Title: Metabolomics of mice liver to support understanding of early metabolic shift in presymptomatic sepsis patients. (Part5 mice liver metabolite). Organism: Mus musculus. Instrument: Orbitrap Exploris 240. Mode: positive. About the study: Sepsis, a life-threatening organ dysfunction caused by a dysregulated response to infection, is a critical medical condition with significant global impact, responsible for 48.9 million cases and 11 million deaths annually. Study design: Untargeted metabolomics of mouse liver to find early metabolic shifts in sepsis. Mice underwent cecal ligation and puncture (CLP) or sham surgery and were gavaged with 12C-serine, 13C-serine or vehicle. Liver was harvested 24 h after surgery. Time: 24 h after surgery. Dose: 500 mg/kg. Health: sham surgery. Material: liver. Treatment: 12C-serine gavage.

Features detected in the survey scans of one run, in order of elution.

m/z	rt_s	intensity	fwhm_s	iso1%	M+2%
211.169	503	4.7e5	8	-	-
392.243	503	2.8e5	3	-	-
307.248	503	2.5e5	5	-	-
698.264	503	2.4e5	49	-	-
394.743	503	2.3e5	3	-	-
700.427	503	2.1e6	3	42	-
744.453	503	2.0e6	4	39	-
656.401	503	1.9e6	3	40	-
788.479	503	1.6e6	3	40	-
231.159	503	1.4e6	3	14	-
175.096	503	7.5e5	3	-	-
101.023	503	4.7e5	3	-	-
119.034	503	4.2e5	3	-	-
269.173	503	3.1e5	3	-	-
226.951	503	2.0e5	50	-	-
612.374	504	1.7e6	3	34	-
568.348	504	1.3e6	4	36	-
524.322	504	1.0e6	3	30	-
480.296	504	6.7e5	3	-	-
436.269	504	3.6e5	3	-	-
309.206	504	1.7e6	3	-	-
367.257	505	4.3e5	3	-	-
86.060	506	2.6e5	4	-	-
239.164	506	1.7e6	3	17	-
87.084	506	4.7e5	28	-	-
183.102	506	4.6e5	5	-	-
256.191	506	4.0e5	3	-	-
330.227	506	2.9e5	3	-	-
165.091	506	2.4e5	4	-	-
296.222	506	2.0e5	3	-	-
310.201	507	8.0e5	3	-	-
368.301	507	4.5e5	3	-	-
205.159	507	4.4e5	3	-	-
265.180	507	2.6e5	3	-	-
135.080	507	2.4e5	5	-	-
301.248	508	6.5e5	3	-	-
291.195	509	9.2e5	4	24	-
331.188	509	8.1e5	4	-	-
165.055	509	3.6e5	3	-	-
253.143	509	3.1e5	5	-	-
197.081	509	2.5e5	3	-	-
87.084	509	2.1e5	18	-	-
307.248	509	2.0e5	3	-	-
365.278	510	7.6e5	3	-	-
240.232	510	4.0e5	3	-	-
186.185	510	3.1e5	3	-	-
354.285	512	2.1e6	4	18	-
203.107	512	1.7e6	3	14	-
221.117	512	1.2e6	4	13	-
280.248	512	8.0e5	3	-	-
238.144	512	6.8e5	3	-	-
263.222	512	4.8e5	4	-	-
294.206	512	4.2e5	3	-	-
315.135	512	3.8e5	3	-	-
320.243	512	3.7e5	6	-	-
230.211	512	4.0e5	5	-	-
253.215	514	2.0e5	10	-	-
594.396	514	2.0e5	3	-	-
294.920	514	1.0e6	8	-	-
223.117	514	2.0e5	61	-	-
235.169	517	1.2e6	3	15	-
256.300	517	7.5e5	5	24	-
247.167	519	2.0e5	3	-	-
267.157	520	8.1e5	3	-	-
87.044	520	6.4e5	4	-	-
189.112	520	6.4e5	3	-	-
129.055	520	6.1e5	3	-	-
101.060	520	3.2e5	5	-	-
316.321	520	2.1e5	3	-	-
297.242	522	5.0e5	3	-	-
332.279	522	4.9e5	3	-	-
337.235	522	4.6e5	3	-	-
279.232	522	4.2e5	5	-	-
315.253	522	3.4e5	3	-	-
382.295	522	4.6e5	4	-	-
315.264	523	8.0e5	7	19	-
682.290	523	5.3e5	59	-	-
186.185	524	2.1e5	3	-	-
288.253	525	2.0e5	3	-	-
163.977	526	1.3e6	3	-	-
503.822	526	9.3e5	3	-	-
219.174	526	3.5e5	6	-	-
131.961	526	2.1e5	3	-	-
161.096	526	4.8e5	5	-	-
212.201	526	4.8e5	4	-	-
279.204	526	3.1e5	3	-	-
98.984	526	3.1e5	3	-	-
177.127	526	3.0e5	6	-	-
163.075	526	2.9e5	5	-	-
211.109	526	2.3e5	5	-	-
256.263	528	2.0e5	76	-	-
474.354	528	3.5e5	3	-	-
413.320	528	3.5e5	3	-	-
603.214	528	2.5e5	3	-	-
118.979	528	2.4e5	59	-	-
540.269	529	1.3e6	4	45	-
841.653	529	1.3e6	3	-	-
467.239	529	1.2e6	4	27	-
213.148	529	1.0e6	4	-	-
203.086	529	9.4e5	3	-	-
863.587	529	8.5e5	3	-	-
879.550	529	7.6e5	3	-	-
91.738	529	7.0e5	3	-	-
93.628	529	5.0e5	3	-	-
868.656	529	4.8e5	3	-	-
457.357	529	4.1e5	4	-	-
412.335	529	3.4e5	3	-	-
107.588	529	3.2e5	3	-	-
499.264	529	2.6e5	3	-	-
269.211	529	1.9e5	7	-	-
429.340	530	1.8e6	4	-	-
315.301	530	1.5e6	4	22	-
444.362	530	1.0e6	5	32	-
451.276	530	9.7e5	5	30	-
376.293	530	9.1e5	4	-	-
316.321	530	6.1e5	4	-	-
581.232	530	6.1e5	3	-	-
513.244	530	3.9e5	4	-	-
657.427	530	3.9e5	3	-	-
613.169	530	3.3e5	3	-	-
497.272	530	3.0e5	3	-	-
271.238	530	2.9e5	3	-	-
431.319	530	2.3e5	3	-	-
783.553	530	1.3e6	3	48	-
267.172	530	6.6e5	3	-	-
503.289	530	4.1e5	4	-	-
336.931	530	2.7e5	79	-	-
119.959	530	2.2e5	22	-	-
257.211	531	1.2e6	4	-	-
387.214	531	7.5e5	3	-	-
366.285	531	6.7e5	3	-	-
349.258	531	6.6e5	4	-	-
758.569	531	2.1e5	9	-	-
335.125	532	1.4e6	4	20	-
248.258	532	3.8e5	3	-	-
310.201	532	3.3e5	3	-	-
239.070	532	2.7e5	3	-	-
308.900	532	3.2e5	15	-	-
167.091	532	2.7e5	69	-	-
351.099	532	2.4e5	3	-	-
344.186	532	2.2e5	3	-	-
131.961	532	2.0e5	7	-	-
265.216	533	5.2e5	4	-	-
195.102	533	4.9e5	3	-	-
223.096	533	4.3e5	3	-	-
177.091	533	2.3e5	4	-	-
310.310	533	1.3e6	13	23	-
266.209	533	1.3e6	3	12	-
269.247	533	5.6e5	5	-	-
381.298	533	3.8e5	13	-	-
332.292	534	3.2e5	7	-	-
309.119	535	2.8e5	3	-	-
361.222	535	1.8e6	3	23	-
383.204	535	8.8e5	3	-	-
378.249	535	2.5e5	3	-	-
245.100	535	2.0e5	19	-	-
129.055	536	6.7e5	4	-	-
203.128	536	4.3e5	4	-	-
281.173	536	4.0e5	3	-	-
411.094	536	2.9e5	3	-	-
143.070	536	2.6e5	3	-	-
111.044	536	2.1e5	3	-	-
87.084	536	2.1e5	8	-	-
553.408	536	2.0e5	28	-	-
222.183	537	1.4e6	4	-	-
223.064	537	1.0e6	3	-	-
371.101	537	6.0e5	3	-	-
167.055	537	6.0e5	3	-	-
298.082	537	4.9e5	3	-	-
299.062	537	3.2e5	4	-	-
299.079	537	3.0e5	3	-	-
149.045	537	2.6e5	3	-	-
181.050	539	4.5e5	3	-	-
317.115	539	3.8e5	3	-	-
359.291	539	2.7e5	4	-	-
310.201	539	1.9e5	3	-	-
233.211	539	4.6e5	4	-	-
698.263	539	2.3e5	12	-	-
332.331	540	2.8e5	3	-	-
185.117	541	2.2e6	4	11	-
217.143	541	3.2e5	5	-	-
277.237	541	3.1e5	3	-	-
399.235	541	6.4e5	4	-	-
359.243	541	3.7e5	5	-	-
293.209	542	2.0e5	5	-	-
271.227	543	1.3e6	5	17	-
285.242	543	7.1e5	5	-	-
275.222	543	7.4e5	5	-	-
191.086	544	2.2e6	3	16	-
233.190	544	1.2e6	3	-	-
275.258	544	7.0e5	4	-	-
292.285	544	5.5e5	4	-	-
355.215	544	3.5e5	3	-	-
87.084	544	2.3e5	16	-	-
380.301	545	1.8e6	5	22	-
746.298	545	3.1e5	6	-	-
415.248	545	2.9e5	5	-	-
659.482	545	2.4e5	9	-	-
183.174	545	2.2e5	5	-	-
719.492	545	7.0e5	3	-	-
